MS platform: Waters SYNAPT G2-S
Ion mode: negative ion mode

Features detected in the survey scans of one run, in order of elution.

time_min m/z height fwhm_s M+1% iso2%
2.73 1031.489 3.2e2 142 64 -
2.73 408.177 3.1e2 128 - -
2.73 383.139 2.8e2 93 - -
2.73 295.176 2.2e2 81 - -
2.73 220.152 1.8e2 23 - -
2.73 294.133 1.8e2 61 - -
2.73 379.203 1.8e2 26 - -
2.73 287.222 1.4e2 64 - -
2.79 792.436 2.3e2 49 - -
2.79 239.096 2.0e2 29 - -
2.79 738.430 1.8e2 110 - -
2.79 208.031 1.8e2 58 - -
2.79 227.171 1.8e2 38 - -
2.79 269.139 1.7e2 23 - -
2.79 156.990 1.6e2 38 - -
2.79 209.054 1.3e2 32 - -
2.79 433.317 1.3e2 18 - -
2.84 349.231 4.5e2 17 - -
2.84 621.275 4.4e2 26 - -
2.84 379.171 3.6e2 69 - -
2.84 337.160 3.1e2 23 - -
2.84 237.115 3.0e2 87 - -
2.84 295.154 2.4e2 108 - -
2.84 237.082 2.3e2 212 - -
2.84 209.090 2.2e2 35 - -
2.84 489.282 2.1e2 136 - -
2.84 262.076 2.0e2 55 - -
2.84 397.153 2.0e2 23 - -
2.84 817.449 1.7e2 32 - -
2.84 572.318 1.5e2 29 - -
2.84 179.045 1.4e2 47 - -
2.89 339.174 1.9e2 32 - -
2.89 287.149 1.8e2 73 - -
2.89 293.951 1.6e2 20 - -
2.97 188.042 2.5e2 55 - -
2.97 465.152 1.6e2 23 - -
3.02 153.983 2.5e2 159 - -
3.02 190.019 2.1e2 55 - -
3.02 391.241 2.0e2 72 - -
3.02 231.936 1.7e2 47 - -
3.07 409.177 2.0e2 72 - -
3.07 211.139 1.9e2 64 - -
3.07 223.989 1.8e2 18 - -
3.07 505.328 1.4e2 12 - -
3.07 455.231 1.3e2 29 - -
3.12 424.157 2.3e2 21 - -
3.12 229.149 2.0e2 87 - -
3.17 213.155 2.3e2 32 - -
3.22 741.447 3.3e2 66 - -
3.22 185.089 2.7e2 87 - -
3.22 258.054 2.5e2 136 - -
3.22 214.057 2.1e2 61 - -
3.22 185.970 1.9e2 46 - -
3.22 240.031 1.9e2 52 - -
3.22 181.024 1.3e2 15 - -
3.27 310.145 2.9e2 127 - -
3.27 323.120 2.2e2 61 - -
3.27 469.138 2.2e2 37 - -
3.27 298.128 1.5e2 47 - -
3.32 255.162 2.3e2 35 - -
3.37 455.125 2.0e2 84 - -
3.45 165.029 2.6e2 229 - -
3.45 134.057 2.5e2 41 - -
3.45 162.902 2.4e2 35 - -
3.45 337.231 2.4e2 70 - -
3.45 293.139 2.3e2 189 - -
3.45 128.939 2.0e2 130 - -
3.45 305.173 2.0e2 32 - -
3.45 160.983 1.8e2 46 - -
3.45 281.104 1.8e2 35 - -
3.45 146.995 1.7e2 26 - -
3.45 529.278 1.7e2 49 - -
3.45 339.169 1.6e2 23 - -
3.50 365.192 3.2e2 55 - -
3.50 144.933 3.1e2 221 - -
3.50 187.142 3.0e2 29 - -
3.50 337.165 2.9e2 81 - -
3.50 236.912 2.7e2 104 - -
3.50 202.036 2.5e2 90 - -
3.50 171.075 2.5e2 58 - -
3.50 378.147 2.2e2 55 - -
3.50 469.267 2.2e2 41 - -
3.50 666.018 2.0e2 18 - -
3.50 308.150 1.9e2 24 - -
3.50 254.224 1.4e2 17 - -
3.55 342.194 5.0e2 46 - -
3.55 245.986 4.2e2 127 - -
3.55 323.184 3.0e2 162 - -
3.55 950.607 2.7e2 26 - -
3.55 251.099 2.6e2 46 - -
3.55 145.940 2.5e2 194 - -
3.55 239.067 2.4e2 47 - -
3.55 449.297 2.2e2 26 - -
3.55 225.154 2.0e2 177 - -
3.55 627.373 2.0e2 26 - -
3.55 228.166 1.7e2 35 - -
3.55 368.226 1.7e2 49 - -
3.60 349.197 3.9e2 32 - -
3.60 599.347 2.8e2 46 - -
3.60 459.308 2.6e2 24 - -
3.60 251.167 2.6e2 44 - -
3.60 413.180 2.3e2 49 - -
3.60 274.982 2.3e2 47 - -
3.60 245.087 2.2e2 81 - -
3.60 585.336 2.2e2 35 - -
3.60 142.991 2.0e2 101 - -
3.60 290.142 1.9e2 52 - -
3.65 788.919 4.9e2 52 - -
3.65 187.947 3.7e2 64 - -
3.65 316.944 3.5e2 212 - -
3.65 310.925 3.2e2 105 - -
3.65 323.149 3.1e2 75 - -
3.65 600.341 2.9e2 110 - -
3.65 369.164 2.8e2 168 - -
3.65 433.174 2.8e2 93 - -
3.65 215.170 2.6e2 128 - -
3.65 299.184 2.5e2 98 - -
3.65 571.318 2.5e2 110 - -
3.65 397.146 2.3e2 92 - -
3.65 279.126 2.2e2 66 - -
3.65 391.240 2.1e2 46 - -
3.65 395.159 1.8e2 32 - -
3.65 286.143 1.8e2 41 - -
3.65 620.976 1.7e2 78 - -
3.70 381.183 5.1e2 145 - -
3.70 457.298 4.6e2 197 - -
3.70 341.105 3.6e2 67 - -
3.70 267.160 3.1e2 47 - -
3.70 354.210 2.9e2 105 - -
3.70 499.340 2.7e2 296 - -
3.70 410.153 2.7e2 23 - -
3.70 269.250 2.6e2 52 - -
3.70 243.200 2.6e2 286 - -
3.70 585.329 2.5e2 64 - -
3.70 942.576 2.4e2 69 - -
3.70 377.153 2.2e2 41 - -
3.70 423.145 1.9e2 35 - -
3.75 792.434 5.8e2 23 - -
3.75 395.249 3.9e2 58 - -
3.75 463.291 3.6e2 78 - -
3.75 424.163 3.4e2 125 - -
3.75 295.154 2.7e2 70 - -
3.75 449.277 2.2e2 69 - -
3.75 283.155 2.2e2 21 - -
3.75 338.119 2.0e2 76 - -
3.75 84.950 1.8e2 29 - -
3.75 285.133 1.6e2 29 - -
3.80 294.948 6.0e2 171 - -
3.80 412.178 5.6e2 81 - -
3.80 505.332 4.2e2 55 - -
3.80 461.139 3.4e2 177 - -
3.80 569.270 3.4e2 70 - -
3.80 275.090 3.1e2 148 - -
3.80 267.156 2.9e2 75 - -
3.80 193.096 2.9e2 210 - -
3.80 249.036 2.8e2 67 - -
3.80 229.094 2.8e2 165 - -
3.80 310.144 2.8e2 73 - -
3.80 306.916 2.7e2 122 - -
3.80 243.183 2.7e2 119 - -
3.80 498.285 2.5e2 29 - -
3.80 201.120 2.4e2 194 - -
3.80 269.139 2.4e2 35 - -
3.80 208.992 2.3e2 81 - -
3.80 167.116 2.3e2 90 - -
3.80 411.168 2.0e2 20 - -
3.80 409.264 1.9e2 20 - -
3.80 730.387 1.8e2 46 - -
3.80 169.096 1.8e2 104 - -
3.85 477.305 4.0e2 145 - -
3.85 351.244 3.6e2 66 - -
3.85 210.046 3.0e2 34 - -
3.85 281.175 2.8e2 177 - -
3.85 285.244 2.4e2 38 - -
3.85 471.311 2.3e2 87 - -
3.85 196.908 2.2e2 76 - -
3.85 378.265 2.1e2 43 - -
3.85 171.991 2.0e2 26 - -
3.85 429.138 1.9e2 84 - -
3.85 641.387 1.9e2 29 - -
3.85 467.283 1.9e2 44 - -
3.93 202.000 3.7e2 215 - -
3.93 441.283 3.4e2 119 - -
3.93 101.945 3.2e2 206 - -
3.93 1017.572 2.9e2 163 49 -
3.93 263.166 2.8e2 67 - -
3.93 298.129 2.8e2 55 - -
3.93 199.104 2.6e2 37 - -
3.93 405.253 2.5e2 84 - -
3.93 410.147 2.5e2 43 - -
3.93 179.045 2.5e2 32 - -
3.93 570.312 2.2e2 104 - -
3.93 152.045 2.2e2 130 - -
3.93 572.313 2.0e2 58 - -
3.93 300.260 2.0e2 52 - -
3.93 267.124 1.9e2 23 - -
3.93 263.131 1.8e2 49 - -
3.98 519.347 4.0e2 38 - -
3.98 963.572 3.5e2 111 - -
3.98 327.250 2.9e2 67 - -
3.98 223.138 2.7e2 61 - -
3.98 617.317 2.5e2 61 - -
3.98 238.934 2.4e2 110 - -
3.98 200.970 2.2e2 23 - -
3.98 433.315 1.7e2 46 - -
4.03 267.233 2.9e2 87 - -
4.03 309.203 2.7e2 108 - -
4.03 493.336 2.6e2 35 - -
4.03 287.222 2.3e2 61 - -
4.03 387.276 2.3e2 136 - -
4.08 297.167 2.6e2 24 - -
4.08 410.155 1.9e2 41 - -
4.08 209.052 1.8e2 32 - -
4.08 265.110 1.8e2 29 - -
4.08 157.910 1.6e2 18 - -
4.13 267.197 3.3e2 87 - -
4.13 156.990 2.9e2 96 - -
4.13 441.184 2.8e2 58 - -
4.13 297.018 2.8e2 162 - -
4.13 274.980 2.6e2 41 - -
4.13 331.116 2.5e2 102 - -
4.13 341.262 2.3e2 15 - -
4.13 160.983 2.3e2 29 - -
4.13 520.351 2.2e2 38 - -
4.13 260.109 2.0e2 23 - -
4.13 131.003 1.9e2 61 - -
4.18 669.414 3.3e2 90 - -
4.18 298.154 3.2e2 96 - -
4.18 93.046 2.8e2 32 - -
4.18 218.988 2.7e2 73 - -
4.18 354.139 2.6e2 20 - -
4.18 212.984 2.5e2 81 - -
4.18 129.986 2.3e2 93 - -
4.18 323.156 1.9e2 35 - -
4.18 499.282 1.8e2 67 - -
4.23 962.573 4.3e2 82 - -
4.23 301.163 2.5e2 90 - -
4.23 666.016 2.5e2 61 - -
4.23 240.030 2.1e2 52 - -
4.28 293.138 3.2e2 41 - -
4.28 209.100 3.2e2 165 - -
4.28 485.326 2.9e2 151 - -
4.28 398.218 2.5e2 87 - -
4.28 493.345 2.2e2 24 - -
4.28 277.180 2.2e2 35 - -
4.28 157.096 1.8e2 63 - -
4.28 327.211 1.6e2 29 - -
4.28 138.114 1.5e2 26 - -
4.33 292.945 4.7e2 90 - -
4.33 408.177 3.5e2 119 - -
4.33 369.292 3.4e2 136 - -
4.33 475.154 3.1e2 238 - -
4.33 239.070 2.9e2 98 - -
4.33 215.134 2.8e2 142 - -
4.33 516.307 2.4e2 93 - -
4.33 395.305 2.3e2 111 - -
4.33 293.210 2.2e2 52 - -
4.33 367.276 2.0e2 17 - -
4.33 229.149 1.8e2 29 - -
4.33 287.150 1.8e2 40 - -
4.41 397.320 3.6e2 122 - -
4.41 413.221 2.4e2 157 - -
4.41 199.032 1.9e2 32 - -
4.41 627.092 1.8e2 23 - -
4.46 519.346 4.0e2 183 - -
4.46 323.120 2.6e2 64 - -
4.46 291.076 2.5e2 53 - -
4.46 379.169 2.3e2 17 - -
4.46 489.253 2.3e2 32 - -
4.46 251.133 2.2e2 26 - -
4.46 209.160 1.8e2 20 - -
4.51 741.444 4.4e2 235 - -
4.51 380.261 4.0e2 396 - -
4.51 223.033 3.3e2 99 - -
4.51 187.047 2.8e2 38 - -
4.51 386.187 1.8e2 24 - -
4.51 641.386 1.8e2 35 - -
4.51 796.455 1.8e2 12 - -
4.51 117.930 1.7e2 32 - -
4.51 146.996 1.6e2 34 - -
4.56 269.176 2.4e2 18 - -
4.56 238.075 2.3e2 35 - -
4.56 469.262 2.3e2 21 - -
4.56 335.186 2.1e2 29 - -
4.56 171.991 2.1e2 15 - -
4.56 283.153 2.0e2 26 - -
4.56 413.212 2.0e2 37 - -
4.56 498.286 1.9e2 35 - -
4.61 485.257 3.0e2 53 - -
4.61 249.035 2.9e2 29 - -
4.61 189.940 2.4e2 139 - -
4.61 380.150 2.2e2 43 - -
4.61 295.180 2.2e2 32 - -
4.61 382.187 1.9e2 41 - -
4.61 269.250 1.9e2 35 - -
4.61 251.020 1.7e2 32 - -
4.61 565.292 1.6e2 35 - -
4.67 323.183 3.8e2 44 - -
4.67 249.118 3.3e2 187 - -
4.67 367.207 2.7e2 49 - -
4.67 341.263 2.6e2 29 - -
4.67 384.154 2.1e2 15 - -
4.67 152.044 1.9e2 18 - -
4.67 196.991 1.7e2 15 - -
4.72 780.425 4.6e2 14 - -
4.72 967.590 3.9e2 75 - -
4.72 165.030 3.0e2 81 - -
4.72 113.937 2.8e2 84 - -
4.72 237.115 2.8e2 151 - -
4.72 461.143 2.8e2 18 - -
4.72 338.202 2.5e2 206 - -
4.72 102.968 2.4e2 76 - -
4.72 215.170 2.2e2 38 - -
4.77 379.147 5.0e2 223 - -
4.77 394.163 2.7e2 55 - -
4.77 383.306 2.6e2 110 - -
4.77 443.283 2.4e2 66 - -
4.77 245.088 2.2e2 38 - -
4.77 397.144 1.9e2 46 - -
4.82 313.101 3.3e2 203 - -
4.82 295.176 2.7e2 93 - -
4.82 114.947 2.5e2 44 - -
4.82 217.116 2.0e2 43 - -
4.82 143.998 1.9e2 116 - -
4.90 533.358 3.3e2 145 - -
4.90 510.285 2.9e2 29 - -
4.90 313.172 2.6e2 20 - -
4.90 162.028 2.1e2 29 - -
4.90 514.296 2.0e2 32 - -
4.95 231.936 2.3e2 93 - -
4.95 298.244 2.2e2 58 - -
4.95 262.074 1.8e2 35 - -
4.95 136.873 1.6e2 26 - -
5.00 93.058 3.0e2 145 - -
5.00 411.205 3.0e2 43 - -
5.00 240.030 2.4e2 23 - -
5.00 251.097 2.3e2 64 - -
5.00 213.118 2.2e2 49 - -
5.00 251.132 2.2e2 61 - -
5.00 585.331 2.2e2 140 - -
5.00 213.155 2.0e2 26 - -
5.05 242.085 3.1e2 187 - -
5.05 487.272 2.4e2 21 - -
5.05 534.359 2.4e2 26 - -
5.05 455.232 2.1e2 32 - -
5.05 383.138 2.0e2 40 - -
5.05 789.915 1.9e2 24 - -
5.05 410.150 1.8e2 20 - -
5.10 411.334 3.7e2 66 - -
5.10 220.152 2.4e2 38 - -
5.10 131.003 2.2e2 44 - -
5.10 211.139 2.2e2 44 - -
5.15 275.091 3.9e2 99 - -
5.15 337.176 3.4e2 55 - -
5.15 281.140 2.6e2 49 - -
5.15 290.139 2.1e2 44 - -
5.15 182.017 2.0e2 44 - -
5.15 84.950 2.0e2 29 - -
5.15 162.902 1.9e2 26 - -
5.15 631.453 1.9e2 43 - -
5.20 719.415 5.8e2 17 - -
5.20 799.475 3.6e2 23 - -
5.20 279.126 2.8e2 38 - -
5.20 258.055 2.8e2 55 - -
5.20 684.382 2.5e2 64 - -
5.20 964.570 1.9e2 23 - -
5.25 627.416 4.1e2 61 43 -
5.25 492.336 4.1e2 171 - -
5.25 327.213 3.6e2 46 - -
5.25 274.981 3.5e2 93 - -
5.25 479.352 3.4e2 171 - -
5.25 337.161 3.4e2 125 - -
5.25 237.083 3.3e2 206 - -
5.25 1032.494 2.8e2 58 - -
5.25 527.285 2.8e2 49 - -
5.25 183.110 2.5e2 55 - -
5.25 124.051 2.0e2 24 - -
5.25 339.174 2.0e2 23 - -
5.30 840.423 3.3e2 110 - -
5.30 371.235 3.2e2 218 - -
5.30 238.076 2.7e2 26 - -
5.30 171.074 2.4e2 26 - -
5.30 267.125 2.2e2 43 - -
5.30 731.387 2.1e2 32 - -
5.30 291.077 2.1e2 61 - -
5.30 310.147 2.0e2 49 - -
5.30 378.145 2.0e2 29 - -
5.38 600.345 3.8e2 41 - -
5.38 336.223 2.8e2 267 - -
5.38 113.938 2.6e2 55 - -
5.38 337.232 2.6e2 90 - -
5.38 474.266 2.4e2 130 - -
5.38 835.421 2.3e2 142 - -
5.38 738.433 2.3e2 49 - -
5.38 301.162 1.9e2 64 - -
5.38 397.148 1.8e2 41 - -
5.38 413.186 1.7e2 23 - -
5.43 395.234 3.2e2 157 - -
5.43 342.196 3.2e2 61 - -
5.43 951.602 2.0e2 29 - -
